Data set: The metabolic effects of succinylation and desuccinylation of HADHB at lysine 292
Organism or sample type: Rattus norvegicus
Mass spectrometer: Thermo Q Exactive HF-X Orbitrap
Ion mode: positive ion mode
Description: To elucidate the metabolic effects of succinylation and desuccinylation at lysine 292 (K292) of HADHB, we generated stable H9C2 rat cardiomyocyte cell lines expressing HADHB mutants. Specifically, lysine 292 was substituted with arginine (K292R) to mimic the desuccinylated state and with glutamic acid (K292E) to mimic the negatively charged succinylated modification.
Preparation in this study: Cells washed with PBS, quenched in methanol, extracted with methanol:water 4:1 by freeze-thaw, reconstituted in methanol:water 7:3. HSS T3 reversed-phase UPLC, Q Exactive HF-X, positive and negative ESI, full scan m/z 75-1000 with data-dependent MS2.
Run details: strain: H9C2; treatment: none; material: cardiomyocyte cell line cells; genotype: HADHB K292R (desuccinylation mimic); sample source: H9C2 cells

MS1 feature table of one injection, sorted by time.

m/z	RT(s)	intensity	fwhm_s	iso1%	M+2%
253.143	322	8.3e5	6	-	-
287.270	322	7.7e5	4	-	-
261.112	323	4.1e6	5	-	-
306.170	323	3.2e6	4	-	-
490.261	323	2.0e6	8	-	-
275.127	323	1.9e6	4	-	-
247.133	323	1.2e6	6	-	-
310.164	323	1.1e6	5	-	-
293.137	323	1.0e6	5	-	-
439.260	323	8.3e5	5	-	-
258.222	324	8.2e6	8	21	-
276.233	324	7.8e6	7	20	-
233.118	324	1.6e6	6	-	-
750.546	324	1.2e6	5	-	-
243.206	324	1.1e6	3	-	-
163.075	324	6.7e6	4	-	-
267.160	324	2.9e6	8	-	-
133.065	324	2.8e6	4	-	-
135.081	324	2.2e6	7	-	-
301.010	324	1.7e6	4	-	-
198.004	324	8.5e5	8	-	-
145.065	325	3.1e6	4	-	-
83.064	325	2.2e6	15	-	-
249.148	325	1.0e6	13	-	-
304.285	325	1.0e6	7	-	-
230.136	326	5.1e6	7	38	-
177.127	326	3.3e6	6	-	-
219.101	326	2.1e6	4	-	-
149.132	326	1.6e6	16	-	-
83.067	326	1.3e6	15	-	-
230.175	326	8.8e5	7	-	-
282.152	326	7.9e5	7	-	-
300.291	327	2.6e6	6	-	-
239.165	327	2.1e6	7	-	-
459.264	327	1.5e6	6	-	-
665.236	327	1.1e6	5	-	-
701.562	327	1.4e6	8	-	-
153.091	327	8.4e5	8	-	-
120.966	327	7.8e5	14	-	-
651.955	327	7.3e5	10	-	-
359.288	328	7.5e6	4	-	-
360.291	328	3.1e6	3	-	-
760.130	328	2.5e6	9	-	-
395.309	328	2.4e6	3	-	-
227.091	328	1.5e6	3	-	-
511.296	328	1.1e6	4	-	-
113.096	328	1.1e6	6	-	-
136.940	328	1.0e6	23	-	-
611.183	328	8.8e5	10	-	-
209.153	329	2.3e6	10	-	-
224.092	329	1.7e6	6	-	-
186.136	329	8.5e5	4	-	-
112.051	329	8.4e5	36	-	-
98.061	329	7.8e5	10	-	-
127.076	329	7.6e5	10	-	-
168.138	330	5.6e6	4	-	-
592.220	330	2.4e6	3	-	-
292.207	330	5.4e6	10	-	-
311.219	330	2.7e6	11	-	-
293.210	330	1.9e6	14	-	-
473.244	330	1.3e6	6	-	-
604.323	330	1.1e6	12	-	-
136.112	330	9.3e5	10	-	-
354.239	331	2.4e6	3	-	-
361.178	331	1.5e6	7	-	-
583.325	331	1.1e6	6	-	-
759.837	332	1.9e6	5	-	-
240.197	332	1.7e6	4	-	-
431.206	332	1.2e6	10	-	-
751.541	332	9.9e5	6	-	-
140.068	332	8.1e5	4	-	-
169.122	333	2.0e6	6	-	-
185.154	333	1.5e6	7	-	-
167.143	333	1.3e6	10	-	-
291.253	333	9.2e5	32	-	-
263.128	333	4.0e6	4	-	-
786.450	333	3.9e6	5	39	-
245.117	333	3.7e6	4	-	-
296.257	333	2.8e6	6	-	-
456.352	333	1.5e6	9	-	-
89.009	333	1.3e6	13	-	-
524.297	333	1.1e6	11	-	-
717.592	333	1.0e6	5	-	-
156.991	334	8.9e6	111	-	-
132.035	334	2.7e6	31	-	-
141.983	334	2.7e6	73	-	-
338.142	334	2.2e6	5	-	-
133.032	334	1.4e6	59	-	-
104.031	334	1.3e6	69	-	-
310.113	334	1.2e6	21	-	-
343.286	334	1.2e6	7	-	-
211.133	334	1.2e6	26	-	-
217.106	334	1.1e6	15	-	-
479.521	334	1.0e6	6	-	-
227.164	334	9.7e5	14	-	-
179.107	334	8.9e5	7	-	-
212.237	334	8.6e5	10	-	-
219.137	334	7.5e5	9	-	-
256.264	335	9.1e6	7	-	-
340.282	335	6.2e6	8	25	-
79.573	335	5.4e6	7	-	-
79.576	335	3.7e6	8	-	-
223.096	335	2.2e6	6	-	-
79.827	335	1.3e6	5	-	-
79.824	335	1.2e6	7	-	-
164.067	335	1.2e6	52	-	-
268.998	335	1.1e6	47	-	-
111.040	336	9.5e6	167	-	-
94.046	336	9.3e6	155	-	-
111.523	336	7.2e6	81	-	-
166.123	336	7.0e6	4	-	-
152.107	336	6.0e6	4	-	-
109.522	336	5.2e6	156	-	-
150.091	336	3.2e6	4	-	-
167.106	336	2.1e6	6	-	-
222.055	336	1.8e6	75	-	-
143.034	336	1.2e6	23	-	-
171.076	336	1.1e6	35	-	-
111.541	336	1.0e6	85	-	-
227.126	336	8.4e6	8	16	-
222.170	336	6.5e6	7	-	-
334.294	336	5.0e6	8	-	-
129.070	336	3.8e6	4	-	-
211.123	336	2.8e6	4	-	-
759.983	336	1.7e6	12	-	-
429.190	336	1.3e6	10	-	-
256.180	336	1.3e6	4	-	-
110.522	337	5.8e6	214	-	-
233.104	337	4.7e6	5	-	-
428.335	337	3.0e6	8	33	-
120.026	337	3.0e6	43	-	-
229.133	337	2.7e6	4	-	-
90.580	337	1.5e6	9	-	-
363.302	337	1.4e6	4	-	-
143.107	337	1.1e6	22	-	-
384.309	338	8.4e6	8	22	-
139.988	338	6.8e6	75	-	-
158.986	338	3.7e6	103	-	-
102.536	338	3.4e6	170	-	-
114.017	338	2.0e6	59	-	-
121.023	338	1.5e6	28	-	-
90.583	338	1.2e6	8	-	-
363.358	338	9.6e5	5	-	-
181.028	339	8.7e6	276	-	-
90.507	339	5.8e6	74	-	-
200.996	339	5.3e6	73	-	-
91.505	339	2.5e6	62	-	-
217.144	339	2.5e6	3	-	-
223.170	339	2.2e6	16	-	-
179.143	339	2.1e6	10	-	-
99.081	339	1.1e6	21	-	-
93.141	339	1.1e6	19	-	-
89.024	339	1.0e6	20	-	-
271.227	339	9.7e5	7	-	-
181.015	339	3.3e6	61	-	-
133.530	339	1.8e6	35	-	-
522.229	339	1.3e6	7	-	-
165.051	339	1.3e6	19	-	-
236.957	339	1.2e6	18	-	-
729.595	339	1.2e6	7	-	-
335.278	339	1.1e6	22	-	-
104.031	339	1.0e6	4	-	-
148.060	339	9.0e5	20	-	-
85.065	339	7.7e5	12	-	-
199.169	340	3.7e6	10	-	-
181.159	340	1.8e6	10	-	-
399.763	340	1.3e6	19	-	-
759.836	340	1.2e6	10	-	-
731.535	340	1.2e6	14	-	-
198.097	340	1.1e6	4	-	-
139.075	340	9.0e5	6	-	-
152.016	340	9.0e5	18	-	-
295.190	340	8.3e5	5	-	-
291.272	341	2.3e6	9	-	-
718.531	341	1.5e6	12	-	-
205.159	341	1.4e6	8	-	-
725.529	341	1.2e6	8	-	-
690.563	341	1.2e6	17	-	-
494.406	342	4.1e6	6	30	-
338.143	342	1.1e6	5	-	-
744.546	342	1.1e6	3	-	-
611.183	342	9.2e5	7	-	-
343.296	342	8.3e6	4	23	-
272.258	342	7.6e6	8	-	-
299.062	342	3.8e6	5	-	-
322.078	342	3.7e6	5	-	-
240.232	342	3.6e6	4	-	-
202.181	342	1.1e6	6	-	-
313.200	342	1.0e6	3	-	-
75.064	343	4.8e6	61	-	-
538.431	343	1.4e6	9	-	-
133.065	343	1.3e6	11	-	-
447.200	343	1.0e6	4	-	-
115.965	343	1.0e6	8	-	-
251.127	343	7.8e5	9	-	-
293.139	344	2.1e6	4	-	-
186.222	344	1.9e6	11	-	-
123.050	344	1.2e6	13	-	-
196.004	344	1.2e6	19	-	-
966.836	344	1.0e6	8	-	-
267.158	344	8.6e5	14	-	-
129.091	344	8.2e5	8	-	-
253.144	345	2.3e6	5	-	-
583.325	345	1.4e6	22	-	-
223.116	345	1.0e6	3	-	-
391.778	345	1.0e6	5	-	-
136.076	345	7.8e5	14	-	-
233.117	345	7.7e5	4	-	-
94.546	345	1.7e6	62	-	-
191.107	345	1.3e6	5	-	-
112.896	345	1.1e6	82	-	-
106.065	345	1.1e6	26	-	-
127.076	345	1.1e6	10	-	-
151.148	345	9.4e5	10	-	-
152.995	345	8.3e5	16	-	-
111.541	345	8.1e5	14	-	-
175.148	346	9.1e6	6	17	-
109.102	346	8.3e6	11	8	-
113.017	346	5.4e6	73	-	-
81.070	346	3.1e6	8	-	-
183.174	346	2.6e6	7	-	-
165.164	346	2.1e6	10	-	-
95.044	346	1.9e6	23	-	-
273.253	346	1.7e6	6	-	-
183.588	346	1.5e6	5	-	-
283.100	346	1.4e6	5	-	-
183.010	346	1.3e6	50	-	-
760.129	346	1.2e6	10	-	-
182.588	346	1.0e6	5	-	-
174.602	346	9.6e5	5	-	-
198.098	346	9.0e5	8	-	-
153.077	346	8.8e5	18	-	-
165.128	346	8.7e5	11	-	-
106.050	346	8.0e5	10	-	-
181.122	347	9.4e6	5	12	-
199.133	347	4.1e6	4	-	-
254.248	347	3.5e6	11	-	-
279.094	347	1.8e6	4	-	-
266.152	347	1.4e6	7	-	-
93.070	347	1.0e6	8	-	-
966.723	347	9.5e5	8	-	-
203.180	347	9.2e5	11	-	-
295.227	347	8.9e5	11	-	-
612.182	347	8.2e5	14	-	-
84.081	348	6.6e6	19	-	-
82.538	348	1.3e6	14	-	-
204.102	348	9.8e5	5	-	-
146.019	348	9.4e5	17	-	-
124.039	348	8.5e5	14	-	-
170.154	348	8.2e5	15	-	-
500.378	348	8.1e5	5	-	-
112.520	348	3.1e6	86	-	-
288.253	348	2.3e6	7	-	-
440.276	349	1.7e6	3	-	-
97.040	349	7.7e5	10	-	-
295.190	350	2.1e6	7	-	-
610.186	350	1.9e6	19	51	-
601.336	350	1.3e6	32	-	-
122.060	350	1.0e6	18	-	-
98.061	350	8.8e5	17	-	-
572.299	350	8.1e5	15	-	-
251.047	350	7.5e5	6	-	-
342.191	351	6.1e6	5	24	-
145.065	351	5.7e6	5	-	-
760.568	351	1.4e6	12	-	-
120.966	351	1.0e6	18	-	-
496.340	351	9.6e5	15	-	-
249.148	351	9.3e5	17	-	-
343.787	351	8.4e5	16	-	-
731.545	351	1.5e6	8	-	-
104.031	351	1.2e6	9	-	-
368.257	351	1.1e6	6	-	-
544.340	351	8.8e5	7	-	-
115.965	351	7.8e5	5	-	-
347.299	352	5.7e6	7	-	-
254.211	352	5.6e6	4	-	-
168.139	352	3.7e6	5	-	-
237.149	352	2.7e6	9	-	-
414.333	352	1.9e6	5	-	-
219.138	352	1.6e6	5	-	-
296.131	352	1.2e6	4	-	-
548.295	352	1.1e6	6	-	-
213.983	352	9.0e5	9	-	-
265.091	353	8.8e6	4	-	-
269.211	353	6.9e6	11	18	-
278.175	353	6.8e6	4	20	-
272.221	353	5.3e6	3	-	-
226.060	353	4.4e6	4	-	-
207.032	353	4.3e6	3	-	-
252.017	353	4.3e6	5	-	-
266.088	353	4.0e6	4	-	-
226.043	353	3.2e6	4	-	-
266.069	353	2.6e6	3	-	-
251.200	353	2.5e6	9	-	-
181.040	353	2.3e6	5	-	-
227.039	353	2.1e6	3	-	-
207.138	353	2.0e6	14	-	-
241.074	353	1.9e6	4	-	-
251.165	353	1.8e6	8	-	-
725.539	353	1.7e6	14	-	-
251.038	353	1.7e6	3	-	-
751.541	353	1.6e6	19	-	-
966.497	353	1.4e6	18	-	-
252.035	353	1.4e6	4	-	-
324.230	353	1.3e6	3	-	-
123.049	353	9.5e5	8	-	-
195.006	353	9.5e5	9	-	-
198.004	353	9.4e5	8	-	-
708.547	353	8.6e5	6	-	-
240.028	353	7.3e5	13	-	-
467.331	354	1.4e6	32	-	-
774.549	354	9.1e5	7	-	-
244.191	354	8.4e5	5	-	-
190.050	354	2.4e6	258	-	-
528.309	354	1.5e6	19	-	-
536.165	354	1.3e6	20	-	-
127.112	354	1.2e6	5	-	-
781.550	354	1.2e6	9	-	-
401.765	354	1.2e6	17	45	-
201.163	354	1.1e6	5	-	-
332.315	354	1.0e6	4	-	-
719.546	354	9.2e5	7	-	-
256.264	355	5.5e6	9	-	-
219.175	355	5.2e6	6	19	-
285.089	355	4.8e6	4	-	-
237.184	355	4.4e6	9	-	-
808.584	355	3.4e6	13	52	-
400.764	355	2.9e6	16	38	-
273.091	355	2.2e6	5	-	-
527.313	355	1.2e6	5	-	-
707.596	355	1.1e6	17	-	-
774.538	355	1.1e6	11	-	-
500.276	355	1.0e6	13	-	-
438.298	355	9.4e5	13	-	-
525.304	355	8.2e5	8	-	-
138.055	355	7.4e5	5	-	-
703.632	355	7.4e5	7	-	-
272.185	356	4.2e6	4	-	-
225.196	356	3.2e6	5	-	-
195.138	356	3.2e6	5	-	-
224.128	356	1.6e6	21	-	-
720.552	356	1.2e6	12	-	-
97.065	357	6.0e6	4	-	-
109.065	357	4.8e6	5	-	-
274.224	357	4.1e6	3	-	-
81.045	357	1.1e6	4	-	-
508.267	357	3.9e6	7	-	-
186.996	357	1.8e6	48	-	-
142.123	357	1.2e6	28	-	-
277.178	357	1.1e6	19	-	-
511.297	358	8.5e6	9	37	-
847.609	358	8.4e6	4	82	-
245.153	358	8.0e6	6	-	-
789.612	358	7.6e6	3	61	-
89.820	358	6.5e6	5	-	-
91.739	358	6.5e6	3	-	-
94.322	358	6.1e6	6	-	-
217.189	358	5.8e6	4	-	-
91.850	358	4.9e6	3	-	-
247.169	358	4.6e6	4	-	-
89.823	358	4.6e6	5	-	-
94.326	358	4.5e6	4	-	-
91.958	358	4.5e6	3	-	-
261.185	358	4.2e6	4	-	-
206.402	358	4.0e6	3	-	-
357.275	358	4.0e6	3	-	-
145.102	358	4.0e6	6	-	-
216.182	358	3.9e6	5	-	-
340.272	358	3.8e6	4	-	-
177.091	358	3.4e6	4	-	-
701.553	358	3.2e6	4	-	-
233.154	358	3.2e6	6	-	-
206.653	358	3.2e6	4	-	-
259.236	358	3.1e6	4	-	-
510.267	358	3.1e6	7	-	-
115.054	358	2.9e6	4	-	-
259.169	358	2.9e6	6	-	-
163.142	358	2.9e6	6	-	-
553.290	358	2.9e6	5	-	-
243.204	358	2.8e6	4	-	-
205.086	358	2.8e6	4	-	-
248.175	358	2.7e6	4	-	-
128.062	358	2.7e6	4	-	-
273.186	358	2.6e6	7	-	-
93.738	358	2.4e6	4	-	-
258.228	358	2.3e6	4	-	-
827.738	358	2.3e6	3	-	-
90.071	358	2.2e6	5	-	-
436.306	358	2.1e6	4	-	-
324.270	358	2.0e6	4	-	-
432.795	358	2.0e6	4	-	-
94.574	358	2.0e6	6	-	-
161.132	358	1.9e6	10	-	-
89.569	358	1.9e6	6	-	-
247.133	358	1.9e6	5	-	-
107.588	358	1.9e6	5	-	-
133.101	358	1.9e6	11	-	-
93.741	358	1.8e6	4	-	-
203.173	358	1.7e6	4	-	-
108.045	358	1.7e6	13	-	-
